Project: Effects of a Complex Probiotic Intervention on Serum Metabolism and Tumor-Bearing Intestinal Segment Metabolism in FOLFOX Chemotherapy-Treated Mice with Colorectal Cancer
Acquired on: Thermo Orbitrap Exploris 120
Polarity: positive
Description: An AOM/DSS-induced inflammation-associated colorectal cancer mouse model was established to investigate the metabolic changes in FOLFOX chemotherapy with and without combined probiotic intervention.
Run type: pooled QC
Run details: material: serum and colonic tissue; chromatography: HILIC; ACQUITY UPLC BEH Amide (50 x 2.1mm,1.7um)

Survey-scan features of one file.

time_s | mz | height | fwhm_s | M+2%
75 | 137.030 | 6.7e5 | 3 | -
75 | 1198.082 | 5.5e5 | 10 | -
75 | 227.970 | 3.7e5 | 8 | -
75 | 871.076 | 2.9e5 | 7 | -
76 | 1190.094 | 5.7e5 | 10 | -
76 | 286.080 | 4.0e5 | 5 | -
76 | 137.055 | 1.4e6 | 8 | -
77 | 137.034 | 8.5e5 | 12 | -
78 | 877.068 | 2.5e5 | 15 | -
78 | 137.086 | 3.3e5 | 9 | -
79 | 180.032 | 1.7e6 | 3 | -
80 | 179.040 | 3.0e6 | 3 | -
80 | 342.044 | 1.7e6 | 3 | -
80 | 181.037 | 1.0e6 | 3 | -
80 | 257.062 | 7.4e5 | 2 | -
80 | 737.990 | 4.6e5 | 3 | -
80 | 137.062 | 4.0e5 | 3 | -
80 | 730.001 | 3.8e5 | 3 | -
80 | 344.041 | 3.7e5 | 2 | -
80 | 720.018 | 3.1e5 | 3 | -
80 | 337.237 | 3.0e5 | 4 | -
80 | 331.205 | 1.7e6 | 3 | -
80 | 733.996 | 7.3e5 | 3 | -
80 | 731.999 | 6.2e5 | 3 | -
80 | 550.350 | 5.8e5 | 13 | -
80 | 741.099 | 5.3e5 | 3 | -
80 | 258.108 | 5.3e5 | 9 | -
80 | 739.101 | 4.8e5 | 3 | -
80 | 743.095 | 4.5e5 | 3 | -
80 | 415.208 | 4.5e5 | 3 | -
80 | 286.080 | 4.4e5 | 8 | -
80 | 302.088 | 4.2e5 | 21 | -
80 | 256.069 | 4.1e5 | 5 | -
80 | 220.096 | 3.7e5 | 3 | -
80 | 143.082 | 3.3e5 | 4 | -
80 | 718.021 | 3.3e5 | 3 | -
80 | 183.100 | 3.3e5 | 7 | -
80 | 634.407 | 2.9e5 | 15 | -
80 | 394.147 | 2.6e5 | 3 | -
80 | 737.103 | 2.5e5 | 3 | -
81 | 139.050 | 2.1e6 | 5 | -
81 | 482.421 | 1.5e6 | 7 | -
81 | 552.269 | 1.3e6 | 7 | -
81 | 558.318 | 1.2e6 | 5 | -
81 | 568.243 | 1.0e6 | 7 | -
81 | 162.066 | 9.8e5 | 24 | -
81 | 477.376 | 9.5e5 | 8 | -
81 | 297.126 | 8.7e5 | 4 | -
81 | 240.232 | 8.3e5 | 5 | -
81 | 120.055 | 7.0e5 | 22 | -
81 | 556.302 | 7.0e5 | 5 | -
81 | 504.404 | 6.5e5 | 14 | -
81 | 576.269 | 5.7e5 | 6 | -
81 | 241.129 | 5.7e5 | 7 | -
81 | 620.392 | 5.6e5 | 13 | -
81 | 724.527 | 5.3e5 | 17 | -
81 | 592.243 | 4.9e5 | 5 | -
81 | 121.039 | 4.8e5 | 4 | -
81 | 748.527 | 4.7e5 | 15 | -
81 | 548.334 | 4.6e5 | 8 | -
81 | 181.009 | 4.4e5 | 9 | -
81 | 156.984 | 3.6e5 | 20 | -
81 | 240.095 | 3.6e5 | 4 | -
81 | 218.113 | 3.5e5 | 6 | -
81 | 311.040 | 3.4e5 | 4 | -
81 | 341.243 | 2.9e5 | 7 | -
81 | 272.100 | 2.5e5 | 17 | -
81 | 484.435 | 2.4e5 | 5 | -
81 | 552.365 | 2.4e5 | 7 | -
82 | 456.405 | 3.2e6 | 9 | 6
82 | 652.337 | 2.9e6 | 4 | 10
82 | 258.144 | 2.1e6 | 9 | -
82 | 352.165 | 5.4e5 | 5 | -
82 | 674.319 | 4.8e5 | 4 | -
82 | 110.071 | 4.7e5 | 26 | -
82 | 196.983 | 3.9e5 | 9 | -
82 | 170.092 | 3.7e5 | 15 | -
82 | 480.404 | 1.8e6 | 8 | -
82 | 516.298 | 1.4e6 | 5 | -
82 | 480.277 | 1.4e6 | 5 | -
82 | 554.255 | 1.2e6 | 4 | 12
82 | 538.281 | 1.2e6 | 4 | -
82 | 561.356 | 1.1e6 | 5 | -
82 | 498.288 | 8.3e5 | 5 | -
82 | 128.143 | 6.7e5 | 6 | -
82 | 87.055 | 4.3e5 | 24 | -
82 | 750.542 | 3.7e5 | 16 | -
82 | 576.237 | 3.3e5 | 5 | -
82 | 127.123 | 3.2e5 | 22 | -
83 | 476.373 | 2.9e6 | 9 | -
83 | 478.389 | 9.3e5 | 9 | -
83 | 623.411 | 6.6e5 | 16 | -
83 | 416.300 | 5.1e5 | 8 | -
83 | 524.335 | 4.9e5 | 9 | -
83 | 330.111 | 4.7e5 | 4 | -
84 | 508.303 | 2.3e6 | 9 | 6
84 | 440.373 | 9.6e5 | 10 | -
84 | 70.029 | 7.0e5 | 30 | -
84 | 514.283 | 6.0e5 | 5 | -
84 | 474.358 | 5.3e5 | 11 | -
